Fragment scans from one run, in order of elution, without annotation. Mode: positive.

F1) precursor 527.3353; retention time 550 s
219.1531=14, 249.0472=12, 266.0930=18, 267.1008=47, 281.0833=44, 282.0801=21, 299.0837=15, 326.1546=12, 349.2679=14, 409.3840=12,
465.3879=14, 492.6830=15, 525.3102=16, 527.3373=100

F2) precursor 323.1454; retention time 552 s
152.0569=6, 183.0791=7, 186.0793=5, 229.0490=6, 239.0706=8, 241.0517=10, 243.0653=7, 271.0952=7, 281.0785=100, 282.0308=6,
290.0795=5, 294.0825=7, 299.0878=17, 323.1474=40

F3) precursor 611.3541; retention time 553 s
281.0784=22, 282.0757=5, 299.0885=3, 325.1318=2, 349.1382=3, 350.1452=5, 353.2659=100, 354.2708=21, 355.2741=3, 459.2223=3,
550.2550=3, 608.3826=3, 609.2670=6, 609.4086=3

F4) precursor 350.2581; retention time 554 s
112.0281=7, 131.0022=10, 149.0117=6, 167.0235=4, 223.0493=8, 231.1392=13, 240.1470=4, 295.1927=6, 296.2000=4, 313.2053=11,
313.2679=9, 331.2176=14, 332.2190=5, 350.2577=100

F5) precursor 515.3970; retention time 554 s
112.0292=10, 131.0004=5, 223.0489=9, 231.1450=20, 240.1476=7, 259.0946=9, 295.1964=6, 313.2052=13, 331.2136=8, 350.2574=100,
350.7581=40, 351.2626=13, 370.7727=7, 515.3917=7

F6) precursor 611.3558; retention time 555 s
281.0792=6, 353.2669=32, 354.2721=6, 421.2378=5, 475.2106=6, 476.2193=4, 477.2289=5, 531.2374=8, 549.2540=4, 550.2576=8,
559.2371=7, 577.2546=4, 591.2615=12, 609.2725=100

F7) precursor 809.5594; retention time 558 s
164.9652=6, 225.0775=5, 250.0558=6, 263.2403=6, 267.0359=5, 347.9596=5, 417.0251=5, 430.8774=5, 486.3293=5, 514.5922=7,
530.3111=6, 533.2075=6, 684.2272=8, 809.5648=100

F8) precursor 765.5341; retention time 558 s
89.0568=3, 181.0545=2, 187.1520=3, 257.1960=2, 259.0363=3, 281.0729=3, 307.2014=3, 325.2007=2, 413.1006=3, 477.2247=3,
482.3067=2, 575.3175=2, 763.4911=5, 765.5343=100

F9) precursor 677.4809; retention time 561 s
283.1780=2, 297.7035=2, 317.2027=2, 349.1355=3, 373.7449=5, 430.2868=2, 486.8379=2, 500.8275=87, 501.3295=58, 501.8321=16,
502.3349=3, 504.8317=2, 510.3113=2, 677.4814=100

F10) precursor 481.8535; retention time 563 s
86.0964=100, 143.1159=4, 199.1802=8, 227.1756=19, 251.0697=11, 267.2455=5, 284.1960=9, 285.2036=4, 295.2379=4, 340.2589=4,
369.2818=8, 397.2807=7, 425.3081=4, 479.3456=5

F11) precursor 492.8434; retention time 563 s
86.0956=100, 251.0672=21, 265.0839=44, 266.0863=13, 267.0956=29, 422.3087=17, 423.3087=13, 436.3011=13, 436.8048=16, 457.3358=13,
478.8450=41, 491.2228=9, 491.3289=22, 492.8363=41

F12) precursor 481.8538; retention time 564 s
86.0957=26, 121.0633=11, 151.0769=15, 219.1735=13, 227.1841=20, 251.0706=100, 252.0697=36, 254.1477=11, 269.0770=19, 330.2389=12,
369.1082=15, 425.3166=15, 479.3510=42, 480.3472=21

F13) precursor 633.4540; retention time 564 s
119.0912=8, 241.0060=7, 259.0952=11, 273.1631=7, 313.1440=8, 349.1363=15, 376.2961=7, 379.2840=19, 500.8249=7, 501.3366=11,
501.8326=8, 504.1729=7, 631.3610=8, 633.4540=100

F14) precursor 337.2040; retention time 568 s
95.0885=55, 131.0023=57, 168.9787=65, 174.9882=44, 189.0038=74, 191.0048=41, 198.9998=96, 201.0185=52, 203.0179=45, 241.0322=68,
254.1576=41, 255.0795=43, 331.1371=41, 335.1576=100

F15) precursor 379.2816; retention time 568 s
173.0541=3, 181.0528=3, 189.0544=5, 229.0519=4, 257.0817=8, 258.0843=3, 271.0931=4, 313.1471=27, 314.1460=3, 336.1598=3,
338.1855=3, 377.2751=4, 377.3110=3, 379.2843=100

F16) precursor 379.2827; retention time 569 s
148.0306=5, 157.1048=8, 167.0583=5, 195.1161=5, 229.0557=7, 229.9853=5, 257.0806=20, 271.0968=13, 313.1442=55, 314.1446=6,
337.2068=11, 371.1025=6, 377.3113=8, 379.2806=100

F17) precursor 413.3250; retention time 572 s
121.1025=22, 136.1202=11, 147.1154=15, 161.1345=12, 173.1327=11, 213.0574=18, 217.1958=14, 233.1600=10, 263.1455=10, 281.0791=10,
382.1813=10, 395.3651=18, 411.2870=12, 413.3279=100

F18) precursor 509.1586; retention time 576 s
135.0854=6, 137.0585=4, 179.0659=6, 251.0710=38, 265.0812=16, 280.7208=4, 281.0817=100, 282.0832=27, 299.0923=22, 469.3735=5,
489.1828=4, 506.3838=4, 507.3212=6, 507.3579=7

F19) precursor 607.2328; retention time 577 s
149.0252=8, 206.1026=7, 227.0880=7, 243.1339=8, 281.0831=8, 327.1775=8, 345.2378=11, 349.1410=100, 350.1483=15, 351.1485=8,
365.1414=7, 378.3240=6, 399.1187=8, 591.2560=7

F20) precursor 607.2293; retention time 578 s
81.0309=5, 243.1758=7, 281.0740=7, 345.2410=9, 346.2394=11, 347.2691=5, 349.1427=100, 350.1462=19, 350.3018=8, 591.2543=4,
605.2706=5, 605.3086=4, 605.3632=5, 605.4490=6

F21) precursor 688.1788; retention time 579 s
453.1154=19, 454.1112=10, 455.1110=11, 467.1221=16, 482.1529=19, 497.0974=12, 526.1375=15, 555.1920=14, 556.1882=10, 582.1723=11,
599.1710=100, 600.1713=22, 601.1716=35, 642.1891=13

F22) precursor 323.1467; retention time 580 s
203.0348=27, 211.0772=18, 213.0582=18, 227.0709=22, 239.0728=22, 241.0460=45, 255.0646=27, 271.0976=18, 281.0826=87, 282.0679=23,
285.1149=24, 297.1129=40, 299.0916=16, 323.1459=100

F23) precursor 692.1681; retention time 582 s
116.9817=5, 179.0734=5, 211.1025=5, 349.1404=7, 369.1574=6, 437.1849=6, 483.1493=7, 598.1344=6, 600.1379=4, 642.1483=11,
660.1517=4, 662.1429=5, 674.1533=15, 692.1644=100

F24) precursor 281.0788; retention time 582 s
111.0022=8, 142.1119=7, 158.8863=9, 163.1481=7, 171.0688=8, 199.0823=8, 208.8828=7, 258.0767=7, 263.0689=10, 266.2478=7,
271.1729=8, 278.1707=7, 279.1997=8, 281.0798=100

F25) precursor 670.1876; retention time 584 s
93.8725=15, 111.1220=17, 273.9992=16, 338.1056=16, 345.2459=70, 346.2372=38, 349.1376=100, 413.1999=20, 493.2303=20, 520.1301=24,
570.5399=21, 592.1505=17, 594.1678=15, 652.1662=38

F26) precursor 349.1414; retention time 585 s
123.0419=3, 149.0783=3, 163.1452=2, 199.0210=2, 219.0609=2, 231.0873=3, 246.0823=2, 259.9973=2, 263.1730=3, 301.1902=3,
332.0660=3, 337.2061=2, 347.2583=3, 349.1438=100

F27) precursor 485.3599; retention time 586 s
119.0832=6, 179.1118=5, 187.0414=5, 229.0849=14, 259.0943=29, 260.1077=6, 357.2822=6, 390.1168=5, 454.3459=6, 465.3473=6,
483.2623=7, 483.3178=11, 483.3804=23, 485.3579=100

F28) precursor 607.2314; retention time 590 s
81.0312=7, 246.8379=6, 270.1157=6, 281.0829=6, 283.0768=6, 346.2574=5, 349.1408=100, 350.1423=16, 382.1087=6, 548.2559=6,
549.2449=7, 564.1666=5, 604.3954=7, 605.4078=9

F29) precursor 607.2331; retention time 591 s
81.9940=10, 243.0599=5, 299.0759=5, 346.2414=6, 347.2490=7, 349.1425=100, 350.1478=23, 447.2558=5, 502.2321=6, 556.7192=5,
564.1572=7, 604.7798=5, 605.2546=6, 605.4288=7

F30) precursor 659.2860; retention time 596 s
137.0898=19, 179.0677=17, 257.2449=25, 313.2042=35, 335.1217=21, 386.2173=23, 403.1924=37, 412.1058=20, 413.3465=25, 422.3614=18,
422.8546=21, 657.2569=24, 657.4227=21, 659.2841=100

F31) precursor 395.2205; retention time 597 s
158.9942=32, 167.0176=19, 173.0115=32, 174.9901=28, 209.0804=30, 313.1627=51, 315.1628=32, 331.1754=100, 333.1749=24, 349.1903=80,
351.1897=36, 367.1992=69, 369.1837=21, 393.3336=19

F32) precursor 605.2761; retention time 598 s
345.2458=11, 349.1418=26, 350.1482=7, 429.2007=7, 459.2133=8, 473.2333=8, 474.2442=7, 487.2469=19, 488.2490=12, 532.2439=8,
533.2543=21, 534.2556=9, 603.4171=7, 605.2769=100

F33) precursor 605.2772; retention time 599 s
81.0323=4, 125.0566=3, 345.2385=11, 349.1412=21, 350.1436=5, 459.2524=4, 473.2325=5, 474.2381=5, 487.2517=10, 531.2469=6,
532.2437=3, 533.2470=15, 534.2599=5, 605.2764=100

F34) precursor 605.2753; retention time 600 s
81.0312=8, 281.0783=9, 296.1599=8, 345.2398=55, 347.2555=11, 349.1418=100, 459.2092=12, 459.2500=12, 473.2394=15, 474.2401=17,
531.2419=10, 533.2562=14, 603.4250=8, 605.2739=84

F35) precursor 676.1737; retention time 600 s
349.1397=54, 417.2846=13, 419.3123=18, 548.8585=14, 552.5167=13, 600.1506=88, 601.1663=41, 602.1516=57, 603.1580=20, 644.1297=21,
645.1440=16, 666.1000=18, 673.2567=13, 676.1748=100

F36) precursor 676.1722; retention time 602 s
145.0996=4, 349.1458=7, 367.2098=5, 417.2942=11, 418.3019=4, 447.3110=4, 600.1581=52, 601.1622=26, 602.1516=28, 603.1588=15,
644.1472=19, 645.1411=12, 646.1483=7, 676.1725=100

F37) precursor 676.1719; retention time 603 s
259.1035=5, 349.1411=10, 350.1378=6, 417.2990=32, 600.1529=42, 601.1581=17, 602.1653=26, 603.1473=7, 644.1437=27, 645.1442=13,
646.1485=13, 647.1423=8, 673.4828=6, 676.1740=100

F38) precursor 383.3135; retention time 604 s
121.9121=3, 209.0804=2, 215.0305=5, 215.0790=3, 229.0493=4, 245.2435=4, 257.0797=6, 271.0963=9, 301.1484=3, 313.1437=29,
314.1484=4, 378.0563=2, 381.2083=6, 383.3123=100

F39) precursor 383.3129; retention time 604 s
165.0740=1, 193.0842=2, 195.0646=2, 203.0322=2, 215.0698=1, 229.0532=4, 257.0828=8, 271.0946=2, 272.1021=2, 313.1440=19,
314.1446=3, 325.1465=1, 381.2911=3, 383.3121=100

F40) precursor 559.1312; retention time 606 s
165.0480=9, 204.0096=8, 223.0606=11, 224.0650=11, 225.0615=7, 273.2170=9, 301.0641=13, 349.1340=7, 510.0907=8, 556.2765=15,
557.2949=16, 557.3772=13, 557.4382=10, 559.1294=100

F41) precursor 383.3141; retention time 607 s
131.0023=4, 137.0576=4, 203.0293=4, 215.0367=5, 229.0461=6, 257.0814=17, 271.0978=6, 313.1441=48, 314.1427=6, 325.1438=4,
381.1559=4, 381.1891=9, 381.2964=21, 383.3131=100

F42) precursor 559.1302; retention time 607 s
180.0765=18, 195.0984=16, 245.0851=15, 251.0348=15, 270.9854=14, 287.1419=15, 313.1599=14, 329.1475=17, 376.0828=14, 378.2855=21,
499.3288=16, 557.3056=26, 557.3887=35, 559.1327=100

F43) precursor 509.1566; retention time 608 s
185.0600=10, 245.0814=7, 251.0654=43, 253.0840=8, 265.0752=8, 281.0770=100, 282.0794=16, 283.0813=7, 299.0906=18, 453.3573=8,
467.3492=7, 491.3867=6, 507.2619=7, 507.3347=9

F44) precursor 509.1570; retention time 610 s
231.1559=12, 251.0681=52, 252.0760=22, 257.0677=12, 265.0834=46, 267.1210=16, 281.0809=100, 282.0800=44, 299.0481=12, 299.0921=13,
337.2764=13, 507.1725=15, 507.2474=12, 507.3480=16

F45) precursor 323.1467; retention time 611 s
182.0764=12, 203.0325=16, 213.0520=20, 229.0475=14, 239.0722=14, 241.0509=22, 255.0653=35, 269.1170=21, 271.0934=23, 281.0786=42,
294.0713=15, 297.1075=55, 299.0948=15, 323.1447=100

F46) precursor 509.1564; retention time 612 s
229.0837=6, 251.0658=36, 252.0710=7, 253.1047=5, 263.1219=5, 265.0852=7, 267.1111=6, 269.0609=7, 281.0770=100, 282.0792=17,
283.0850=6, 299.0826=6, 507.1888=9, 507.3770=9

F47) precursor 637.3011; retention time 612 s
411.1316=10, 462.2329=11, 474.1933=11, 476.2173=14, 503.2400=13, 515.2345=12, 531.2215=21, 547.2624=11, 549.2391=9, 575.2720=12,
576.2636=22, 591.2626=25, 635.2900=44, 637.2968=100

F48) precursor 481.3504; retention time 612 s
192.9975=5, 209.0778=5, 250.1467=7, 251.0688=97, 252.0690=10, 269.0757=14, 277.1789=5, 379.1188=5, 419.3461=5, 445.0393=4,
469.3372=5, 478.3917=7, 479.3423=11, 481.3489=100

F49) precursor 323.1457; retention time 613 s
83.0828=16, 203.0313=17, 203.1799=20, 211.0717=15, 239.0692=43, 259.1001=17, 281.0774=100, 281.1287=17, 282.0779=27, 285.1087=27,
297.1127=22, 299.0917=30, 300.0935=17, 323.1474=96

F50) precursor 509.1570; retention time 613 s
123.0412=31, 226.1851=12, 251.0648=58, 269.0759=15, 281.0807=100, 282.0800=14, 285.0518=13, 301.0836=14, 323.1496=12, 371.1216=12,
465.3314=28, 471.3532=14, 506.2662=12, 507.1926=18

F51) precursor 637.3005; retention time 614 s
281.0844=15, 381.2969=93, 382.3036=13, 447.1796=15, 460.2270=22, 473.2272=15, 475.2054=13, 532.2286=20, 547.2407=15, 559.2734=21,
560.2695=21, 575.2682=26, 635.2914=100, 637.3083=62

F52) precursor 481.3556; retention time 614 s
95.0816=10, 196.0373=9, 225.1136=8, 251.0689=100, 252.0645=15, 261.1880=9, 269.0673=25, 270.0735=8, 341.2379=8, 352.1757=15,
360.0713=10, 414.6930=10, 479.3612=17, 481.3562=40

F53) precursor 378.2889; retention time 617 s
112.0279=7, 131.0003=5, 173.0593=5, 215.0739=5, 223.0486=12, 245.1588=5, 267.2689=9, 271.0927=5, 313.1071=5, 313.1431=30,
323.2210=6, 341.2334=23, 342.2383=5, 378.2917=100

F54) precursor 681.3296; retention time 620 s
317.2119=13, 446.2066=15, 459.2124=11, 487.2121=16, 519.2442=12, 575.2653=100, 576.2681=65, 577.2696=17, 603.2519=10, 635.2859=79,
636.2908=41, 637.2881=16, 678.3932=11, 679.4245=11

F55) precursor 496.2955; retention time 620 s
81.0706=7, 109.0997=7, 125.0942=8, 181.0843=11, 201.1474=7, 222.1098=8, 251.0718=15, 253.1039=9, 267.1031=13, 377.1523=8,
431.1994=6, 456.3565=6, 493.3282=9, 496.2954=100

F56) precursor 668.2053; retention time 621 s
492.0999=17, 493.1051=13, 494.1539=50, 495.1514=18, 496.1442=23, 506.1170=26, 508.1140=11, 520.1273=10, 521.1353=10, 594.1670=100,
595.1721=38, 596.1666=54, 597.1732=13, 668.2010=44

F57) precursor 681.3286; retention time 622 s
133.0923=18, 238.1448=19, 316.1425=22, 423.3417=23, 457.3057=20, 475.2088=24, 547.2381=33, 575.2662=100, 576.2631=44, 605.2523=26,
635.2912=75, 636.2837=30, 677.4623=21, 679.3961=29

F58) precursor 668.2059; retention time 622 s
345.2443=24, 492.1063=19, 494.1480=60, 495.1445=18, 496.1530=29, 506.1168=22, 521.1403=15, 523.1309=15, 594.1656=100, 595.1739=28,
596.1686=42, 597.1763=21, 622.1981=18, 668.2027=47

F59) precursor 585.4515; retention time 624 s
147.1160=31, 173.1335=21, 203.1677=15, 229.0833=15, 292.9608=13, 327.1587=31, 328.1617=15, 369.1154=14, 465.8309=13, 501.2711=16,
519.3000=17, 542.3224=27, 568.4459=20, 585.4563=100

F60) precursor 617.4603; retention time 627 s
111.0445=2, 123.0389=3, 126.0646=2, 128.0613=2, 205.1207=2, 213.1261=2, 220.1006=2, 231.1322=2, 247.1628=2, 323.1848=2,
351.1198=2, 548.9793=2, 615.3534=2, 617.4594=100

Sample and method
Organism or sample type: Citrus sinensis
Mass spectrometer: maXis 4G
Preparation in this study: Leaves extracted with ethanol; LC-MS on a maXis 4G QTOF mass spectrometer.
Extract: ethanol
Method: maXis 4G LC-MS
Material: leaf
Data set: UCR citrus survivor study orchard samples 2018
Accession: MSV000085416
